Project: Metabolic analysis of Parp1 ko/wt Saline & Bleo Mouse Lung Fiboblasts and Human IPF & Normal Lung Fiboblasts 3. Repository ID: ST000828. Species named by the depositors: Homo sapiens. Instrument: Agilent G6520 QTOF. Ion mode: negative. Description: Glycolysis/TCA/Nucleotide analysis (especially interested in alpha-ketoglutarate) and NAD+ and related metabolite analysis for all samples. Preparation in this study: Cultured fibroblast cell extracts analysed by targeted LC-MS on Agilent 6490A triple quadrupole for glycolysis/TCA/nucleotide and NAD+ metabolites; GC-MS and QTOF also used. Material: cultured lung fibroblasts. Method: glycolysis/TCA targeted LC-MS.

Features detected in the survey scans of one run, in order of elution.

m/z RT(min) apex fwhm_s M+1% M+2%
440.038 20.13 1.1e3 21 - -
119.134 20.13 1.0e3 16 - -
501.941 20.14 7.6e2 17 - -
258.922 20.16 1.0e3 6 - -
521.935 20.16 8.2e2 13 - -
325.016 20.18 8.5e2 30 - -
284.266 20.19 1.2e3 21 - -
176.044 20.19 8.4e2 65 - -
248.041 20.19 7.6e2 19 - -
274.051 20.21 6.9e2 37 - -
856.980 20.21 6.8e2 53 - -
539.908 20.23 7.3e2 10 - -
192.902 20.26 8.9e2 13 - -
171.101 20.26 7.0e2 26 - -
246.889 20.28 1.3e3 55 - -
983.991 20.28 1.1e3 10 - -
256.234 20.28 1.0e3 10 - -
114.925 20.28 9.7e2 49 - -
219.562 20.28 7.6e2 13 - -
274.048 20.28 7.1e2 15 - -
288.906 20.29 1.3e3 23 - -
691.978 20.29 8.8e2 12 - -
292.888 20.29 5.7e2 9 - -
168.835 20.31 1.4e3 53 - -
208.070 20.33 8.5e2 16 - -
470.254 20.34 7.8e2 87 - -
176.981 20.36 8.0e2 7 - -
227.203 20.36 7.4e2 13 - -
1010.023 20.38 7.0e2 65 - -
1063.020 20.38 6.9e2 43 - -
171.137 20.39 8.4e2 58 - -
336.896 20.41 7.7e2 27 - -
306.854 20.41 6.4e2 46 - -
513.292 20.41 5.6e2 14 - -
285.098 20.43 9.8e2 67 - -
121.028 20.44 7.2e2 20 - -
310.898 20.44 5.5e2 19 - -
230.915 20.46 8.5e2 35 - -
192.904 20.49 8.7e2 5 - -
136.886 20.49 8.0e2 14 - -
1005.971 20.49 7.9e2 64 - -
155.948 20.49 6.6e2 12 - -
581.956 20.49 6.5e2 43 - -
1007.992 20.49 6.4e2 66 - -
299.004 20.49 6.0e2 19 - -
223.020 20.49 5.9e2 31 - -
406.951 20.51 8.3e2 18 - -
1063.030 20.51 6.8e2 14 - -
322.064 20.51 6.5e2 11 - -
142.020 20.51 6.1e2 16 - -
342.041 20.53 1.5e3 12 - -
229.012 20.53 9.1e2 18 - -
130.086 20.53 7.9e2 41 - -
380.010 20.54 1.4e3 15 - -
259.019 20.54 7.1e2 11 - -
233.923 20.58 1.0e3 50 - -
234.923 20.58 9.3e2 28 - -
174.826 20.58 6.5e2 19 - -
340.996 20.59 1.2e3 21 - -
216.048 20.59 8.7e2 11 - -
431.949 20.59 5.5e2 20 - -
216.052 20.61 9.7e2 7 - -
209.933 20.61 6.9e2 15 - -
227.200 20.61 6.9e2 23 - -
605.996 20.63 1.6e3 146 - -
270.934 20.63 8.9e2 17 - -
259.022 20.63 8.1e2 11 - -
235.179 20.63 6.6e2 36 - -
398.952 20.63 6.0e2 6 - -
241.012 20.64 8.6e2 11 - -
96.970 20.64 7.7e2 21 - -
121.032 20.64 6.7e2 28 - -
312.904 20.64 5.8e2 19 - -
452.873 20.66 1.0e3 13 - -
434.904 20.66 9.5e2 21 - -
208.071 20.66 6.5e2 13 - -
256.237 20.68 1.2e3 22 - -
176.983 20.69 8.4e2 48 - -
377.948 20.71 7.1e2 12 - -
229.011 20.71 6.9e2 31 - -
261.060 20.73 1.0e3 5 - -
299.006 20.73 5.5e2 12 - -
156.943 20.74 6.8e2 26 - -
487.279 20.76 8.4e2 8 - -
1063.022 20.76 7.4e2 52 - -
306.856 20.76 6.6e2 16 - -
108.901 20.76 6.1e2 29 - -
132.939 20.78 1.3e3 12 - -
197.038 20.78 1.1e3 15 - -
157.122 20.79 1.3e3 164 - -
248.883 20.79 9.5e2 12 - -
330.910 20.81 1.1e3 11 - -
248.039 20.81 7.3e2 12 - -
866.851 20.81 6.2e2 9 - -
287.908 20.81 6.0e2 9 - -
308.974 20.81 5.9e2 15 - -
121.030 20.83 7.3e2 19 - -
248.881 20.83 6.7e2 8 - -
257.923 20.83 5.8e2 16 - -
155.946 20.88 8.0e2 33 - -
